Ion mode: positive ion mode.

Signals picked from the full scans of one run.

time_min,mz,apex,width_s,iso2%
12.09,425.372,2.7e1,5,-
12.10,455.305,7.0e1,4,-
12.10,291.256,5.6e1,4,-
12.10,371.287,3.5e1,3,-
12.10,358.263,2.5e1,6,-
12.10,598.301,1.2e1,5,-
12.11,349.300,4.9e1,14,-
12.11,140.994,2.5e1,7,-
12.11,367.322,1.6e1,4,-
12.12,415.306,5.0e1,9,-
12.12,579.294,4.5e1,6,-
12.12,223.994,1.4e1,3,-
12.13,394.352,3.9e1,11,-
12.13,327.258,2.1e1,6,-
12.13,446.329,1.9e1,8,-
12.13,595.272,1.6e1,7,-
12.13,102.096,1.2e1,2,-
12.14,141.966,5.6e1,4,-
12.14,394.358,3.6e1,5,-
12.15,459.338,2.4e1,7,-
12.16,488.360,1.8e1,4,-
12.18,455.299,6.3e1,4,-
12.18,597.304,2.1e1,4,-
12.19,110.019,3.7e1,68,-
12.19,524.361,1.7e1,6,-
12.20,153.978,1.4e1,3,-
12.21,141.963,6.5e1,5,-
12.21,433.242,2.8e1,16,-
12.21,456.312,1.6e1,4,-
12.21,140.954,1.2e1,4,-
12.22,140.995,2.2e1,5,-
12.22,428.343,1.4e1,5,-
12.23,349.303,3.6e1,6,-
12.23,128.955,2.6e1,16,-
12.23,524.371,2.1e1,4,-
12.24,579.289,4.8e1,3,-
12.24,415.313,3.1e1,10,-
12.24,532.385,1.4e1,6,-
12.24,139.989,5.0e1,30,-
12.24,141.987,2.3e1,4,-
12.24,480.319,1.6e1,6,-
12.25,111.522,4.3e1,5,-
12.25,130.966,1.8e1,14,-
12.26,580.299,2.0e1,12,-
12.26,145.960,1.7e1,5,-
12.27,182.975,2.8e1,6,-
12.28,579.303,4.3e1,5,-
12.28,459.342,1.3e1,6,-
12.29,371.283,2.8e1,7,-
12.29,243.885,2.3e1,7,-
12.29,393.332,1.1e1,4,-
12.32,139.993,4.9e1,5,-
12.32,115.968,3.1e1,11,-
12.32,556.458,1.4e1,3,-
12.32,101.073,1.1e1,13,-
12.33,155.001,1.8e1,4,-
12.34,335.268,5.1e1,7,-
12.35,680.440,1.4e1,3,-
12.35,424.363,1.2e1,5,-
12.35,143.962,3.8e1,15,-
12.35,186.970,3.7e1,8,-
12.35,140.996,2.8e1,8,-
12.36,182.972,3.2e1,4,-
12.36,100.011,1.7e1,5,-
12.38,156.992,1.1e1,3,-
12.39,507.413,1.5e1,4,-
12.40,349.305,1.2e1,4,-
12.41,679.427,2.6e1,4,-
12.41,380.347,1.5e1,3,-
12.41,600.473,1.4e1,8,-
12.41,141.961,5.7e1,6,-
12.42,480.320,3.9e1,4,-
12.43,512.433,2.0e1,8,-
12.43,481.307,1.4e1,5,-
12.44,113.965,4.4e1,17,-
12.45,223.990,1.3e1,5,-
12.46,433.238,1.4e1,5,-
12.46,101.070,1.1e1,6,-
12.46,523.364,6.7e1,10,-
12.47,679.415,2.4e1,11,-
12.48,350.326,1.2e1,4,-
12.49,512.414,2.8e1,5,-
12.51,112.518,2.9e1,15,-
12.52,335.263,3.5e1,6,-
12.53,128.956,2.4e1,6,-
12.54,143.963,4.1e1,6,-
12.54,480.328,3.2e1,5,-
12.54,556.442,2.5e1,5,-
12.54,156.995,1.5e1,5,-
12.55,184.988,4.1e1,16,-
12.55,241.886,2.0e1,5,-
12.56,149.027,2.5e1,12,-
12.57,143.959,3.2e1,2,-
12.58,141.959,5.5e1,5,-
12.58,473.348,3.9e1,7,-
12.58,130.967,1.8e1,7,-
12.58,496.421,1.6e1,5,-
12.59,113.968,3.3e1,7,-
12.59,451.371,2.0e1,7,-
12.60,600.473,1.2e1,6,-
12.62,142.987,1.8e1,4,-
12.62,128.951,1.7e1,9,-
12.63,115.967,3.3e1,12,-
12.63,517.375,2.3e1,7,-
12.63,165.986,1.4e1,4,-
12.64,223.989,1.7e1,4,-
12.65,158.963,5.0e1,29,-
12.66,469.402,1.4e1,4,-
12.66,474.357,1.4e1,8,-
12.67,113.965,4.2e1,10,-
12.68,141.963,5.4e1,20,-
12.68,186.968,3.0e1,4,-
12.68,407.343,2.6e1,5,-
12.68,145.957,2.2e1,4,-
12.68,101.511,1.2e1,2,-
12.69,111.521,5.2e1,36,-
12.69,451.373,2.2e1,5,-
12.69,101.073,1.2e1,6,-
12.70,184.988,5.1e1,20,-
12.70,158.009,1.1e1,3,-
12.71,140.996,3.1e1,14,-
12.72,679.418,1.3e1,9,-
12.73,424.365,3.0e1,17,-
12.74,113.967,4.1e1,8,-
12.74,473.346,3.9e1,11,-
12.74,182.968,3.2e1,7,-
12.76,512.419,2.4e1,5,-
12.78,363.312,2.6e1,5,-
12.78,142.993,1.6e1,4,-
12.79,143.962,5.0e1,12,-
12.79,113.019,2.2e1,4,-
12.79,429.324,6.3e1,19,-
12.79,137.967,1.4e1,5,-
12.80,496.424,1.5e1,6,-
12.82,101.069,1.6e1,4,-
12.83,137.972,1.2e1,4,-
12.84,243.888,2.3e1,6,-
12.84,256.922,1.2e1,3,-
12.84,142.990,1.3e1,5,-
12.85,154.965,2.1e1,4,-
12.85,165.987,1.9e1,4,-
12.86,385.301,4.2e1,10,-
12.86,112.518,3.1e1,32,-
12.88,111.982,1.2e1,5,-
12.89,143.964,4.9e1,4,-
12.89,363.313,4.0e1,6,-
12.90,380.337,1.2e1,6,-
12.90,408.370,4.0e1,8,-
12.91,140.998,2.9e1,8,-
12.91,394.350,2.7e1,3,-
12.91,386.305,1.6e1,4,-
12.92,113.016,3.6e1,23,-
12.93,243.883,2.5e1,4,-
12.93,145.955,2.4e1,10,-
12.94,142.991,1.9e1,6,-
12.95,335.266,2.4e1,9,-
12.96,394.357,1.9e1,4,-
12.97,158.965,3.9e1,7,-
12.98,319.290,1.2e1,6,-
12.99,117.964,1.7e1,8,-
13.00,363.313,3.6e1,7,-
13.01,565.218,2.2e1,3,-
13.01,128.952,1.4e1,4,-
13.01,141.995,1.8e1,4,-
13.01,101.507,1.3e1,3,-
13.02,223.992,2.1e1,8,-
13.02,341.263,1.2e1,4,-
13.02,156.986,1.2e1,3,-
13.03,141.964,4.2e1,5,-
13.03,243.889,3.0e1,14,-
13.03,452.399,1.5e1,9,-
13.04,491.279,2.2e1,5,-
13.04,101.072,1.9e1,15,-
13.05,509.289,5.3e1,10,-
13.05,143.963,5.1e1,9,-
13.05,165.986,2.1e1,4,-
13.06,873.527,3.3e1,4,-
13.06,465.223,3.1e1,8,-
13.06,890.570,2.2e1,4,-
13.06,563.199,1.3e1,7,-
13.06,111.519,4.8e1,3,-
13.06,143.960,4.5e1,18,-
13.06,711.481,3.6e1,9,-
13.06,385.303,2.9e1,10,-
13.06,491.287,2.8e1,7,-
13.06,128.955,2.0e1,4,-
13.07,531.406,6.3e1,8,-
13.07,338.279,4.8e1,3,-
13.07,570.469,2.1e1,5,-
13.07,125.970,1.2e1,4,-
13.07,340.362,1.1e1,6,-
13.08,140.995,3.5e1,9,-
13.08,465.719,2.2e1,5,-
13.09,712.486,2.3e1,6,-
13.09,186.954,1.7e1,4,-
13.10,353.266,1.2e1,3,-
13.11,263.241,1.9e1,5,-
13.12,353.274,1.4e1,4,-
13.13,100.012,1.9e1,23,-
13.13,154.976,1.8e1,6,-
13.14,141.987,3.8e1,5,-
13.14,509.299,2.0e1,2,-
13.15,591.099,1.2e1,5,-
13.16,465.223,2.2e1,4,-
13.17,111.521,4.7e1,7,-
13.17,113.016,3.4e1,14,-
13.17,101.507,1.4e1,4,-
13.17,408.371,1.4e1,7,-
13.18,143.960,4.1e1,4,-
13.18,158.962,2.7e1,7,-
13.20,417.247,5.7e1,7,-
13.21,145.960,2.6e1,5,-
13.21,142.993,1.8e1,4,-
13.22,101.076,1.5e1,6,-
13.23,243.884,3.2e1,4,-
13.23,435.251,4.9e1,8,-
13.23,418.251,1.9e1,9,-
13.24,182.964,3.4e1,6,-
13.24,138.973,1.5e1,9,-
13.24,419.268,1.3e1,6,-
13.25,186.977,3.1e1,6,-
13.25,145.953,1.8e1,5,-
13.26,113.963,2.9e1,6,-
13.28,243.888,3.3e1,3,-
13.28,115.969,3.2e1,4,-
13.28,113.015,2.7e1,5,-
13.28,482.401,1.9e1,5,-
13.30,457.239,2.8e1,10,-
13.30,101.011,1.2e1,14,-
13.31,338.283,5.4e1,2,-
13.31,491.178,3.8e1,9,-
13.31,112.516,2.5e1,3,-
13.31,526.440,2.3e1,3,-
13.31,869.494,1.3e1,4,-
13.34,435.260,3.7e1,6,-
13.34,110.019,3.0e1,55,-
13.34,436.265,2.2e1,5,-
13.34,335.272,1.3e1,5,-
13.34,115.965,3.3e1,6,-
13.34,241.890,2.5e1,3,-
13.34,117.960,1.9e1,21,-
13.35,100.013,2.2e1,8,-
13.36,101.072,1.6e1,5,-
13.37,144.985,1.2e1,7,-
13.38,184.988,5.9e1,30,-
13.38,243.891,3.3e1,7,-
13.39,154.973,1.7e1,6,-
13.39,241.884,2.2e1,2,-
13.41,156.989,1.2e1,3,-
13.41,101.507,1.1e1,6,-
13.42,140.995,3.8e1,15,-
13.42,491.172,3.0e1,4,-
13.42,145.959,2.7e1,13,-
13.42,491.293,2.3e1,8,-
13.43,165.986,1.8e1,11,-
13.44,418.254,1.3e1,4,-
13.45,186.976,2.7e1,4,-
13.45,130.965,1.2e1,5,-
13.45,313.915,1.1e1,6,-
13.45,313.271,1.4e1,5,-
13.47,541.189,2.6e1,4,-
13.49,448.262,2.9e1,7,-
13.50,243.886,3.2e1,4,-
13.50,182.968,2.9e1,7,-
13.50,965.548,1.9e1,4,-
13.50,917.519,1.2e1,7,-
13.51,115.966,3.4e1,23,-
13.51,466.271,3.2e1,4,-
13.51,300.984,1.5e1,6,-
13.52,505.256,5.2e1,10,-
13.52,484.272,2.1e1,4,-
13.52,639.121,1.5e1,6,-
13.55,271.095,2.4e1,8,-
13.55,113.013,2.1e1,4,-
13.55,580.234,1.1e1,6,-
13.56,243.890,3.5e1,2,-
13.56,291.613,1.9e1,3,-
13.56,336.325,1.7e1,3,-
13.56,338.283,2.2e1,6,-
13.56,241.887,2.2e1,3,-
13.56,142.989,1.5e1,6,-
13.57,483.279,5.9e1,10,-
13.57,290.612,3.5e1,11,-
13.58,117.963,1.6e1,7,-
13.59,448.267,3.4e1,6,-
13.59,641.130,1.3e1,4,-
13.60,138.978,1.1e1,6,-
13.61,165.994,1.9e1,6,-
13.61,483.273,6.7e1,5,-
13.61,511.247,1.3e1,5,-
13.62,137.967,1.2e1,7,-
13.63,243.887,3.4e1,5,-
13.64,186.984,2.7e1,6,-
13.64,578.197,2.3e1,7,-
13.65,101.506,1.1e1,9,-
13.66,536.192,1.9e1,9,-
13.66,878.653,1.2e1,2,-
13.67,337.282,6.8e1,4,-
13.67,313.258,2.0e1,4,-
13.67,534.290,1.9e1,5,-
13.67,966.562,1.8e1,4,-
13.67,685.133,1.3e1,6,-
13.67,641.121,1.3e1,4,-
13.67,271.094,2.9e1,6,-
13.67,144.986,1.2e1,6,-
13.68,483.278,6.6e1,14,-
13.68,541.197,4.6e1,13,-
13.68,101.073,2.3e1,17,-
13.69,145.955,2.8e1,6,-
13.69,543.205,1.5e1,7,-
13.70,473.282,2.5e1,6,-
13.70,223.992,2.2e1,11,-
13.70,245.893,1.9e1,4,-
13.70,277.224,1.2e1,3,-
13.71,304.972,2.3e1,10,-
13.71,580.235,1.4e1,4,-
13.71,128.954,1.3e1,8,-
13.72,491.282,2.8e1,4,-
13.72,336.329,6.5e1,10,-
13.72,182.965,3.0e1,18,-
13.72,538.197,1.4e1,6,-
13.73,578.201,2.5e1,6,-
13.73,966.548,2.2e1,4,-
13.73,263.240,1.9e1,3,-
13.74,302.980,5.6e1,22,-
13.74,313.275,2.2e1,5,-
13.74,966.566,2.0e1,4,-
13.74,291.609,1.8e1,7,-
13.75,270.098,6.6e1,8,-
13.75,540.192,2.8e1,6,-
13.75,399.317,2.2e1,6,-
13.75,538.189,1.5e1,4,-
13.75,165.995,1.3e1,4,-
13.76,1021.468,1.5e1,7,-
13.76,101.007,1.1e1,3,-
13.77,965.554,3.6e1,12,-
13.77,304.983,2.0e1,7,-
13.78,524.380,4.9e1,3,-
13.78,290.610,3.2e1,3,-
13.78,338.285,1.3e1,4,-
13.78,154.968,1.2e1,7,-
13.78,422.368,2.0e1,4,-
13.78,165.989,1.8e1,12,-
13.78,101.069,1.6e1,4,-
13.79,417.247,4.6e1,26,-
13.79,271.093,2.3e1,5,-
13.79,536.182,1.5e1,8,-
13.80,243.891,3.7e1,7,-
13.81,337.275,4.8e1,7,-
13.82,270.099,4.6e1,4,-
13.82,790.600,2.6e1,9,-
13.83,746.576,1.8e1,6,-
13.84,408.370,2.6e1,7,-
13.84,545.407,1.7e1,5,-
13.84,795.567,1.2e1,3,-
13.85,457.243,1.3e1,5,-
13.85,313.920,1.2e1,3,-
13.87,364.341,1.4e1,4,-
13.87,435.254,1.3e1,7,-
13.87,101.012,1.2e1,9,-
13.88,100.013,2.4e1,15,-
13.88,142.992,2.1e1,3,-
13.88,482.409,1.2e1,3,-
13.89,186.979,3.2e1,8,-
13.89,156.993,1.5e1,7,-
13.89,140.994,4.1e1,3,-
13.89,138.978,1.4e1,4,-
13.89,466.433,1.3e1,5,-
13.91,241.888,2.2e1,4,-
13.94,141.958,3.5e1,5,-
13.94,182.965,3.2e1,4,-
13.95,243.887,5.5e1,11,-
13.96,141.987,3.7e1,6,-
13.97,115.967,3.3e1,36,-
13.98,352.330,1.4e1,6,-
13.99,165.991,2.3e1,9,-
13.99,790.587,1.8e1,3,-
14.00,101.073,2.2e1,8,-
14.02,143.962,7.0e1,58,-
14.03,142.996,2.2e1,3,-
14.03,263.245,1.8e1,5,-
14.06,245.885,2.8e1,8,-
14.07,145.958,3.3e1,7,-
14.08,110.019,2.5e1,29,-
14.09,243.891,4.9e1,6,-
14.09,142.991,2.6e1,8,-
14.10,141.985,4.8e1,7,-
14.10,182.965,3.7e1,9,-
14.10,138.977,1.6e1,3,-
14.10,550.515,1.2e1,3,-
14.11,117.962,1.3e1,7,-
14.13,352.328,5.7e1,5,-
14.14,280.239,6.6e1,6,-
14.14,101.070,3.1e1,8,-
14.15,702.555,1.6e1,4,-
14.15,443.353,1.4e1,5,-
14.16,309.108,1.3e1,6,-
14.16,399.307,1.3e1,3,-
14.16,566.569,1.2e1,4,-
14.16,243.888,6.5e1,7,-
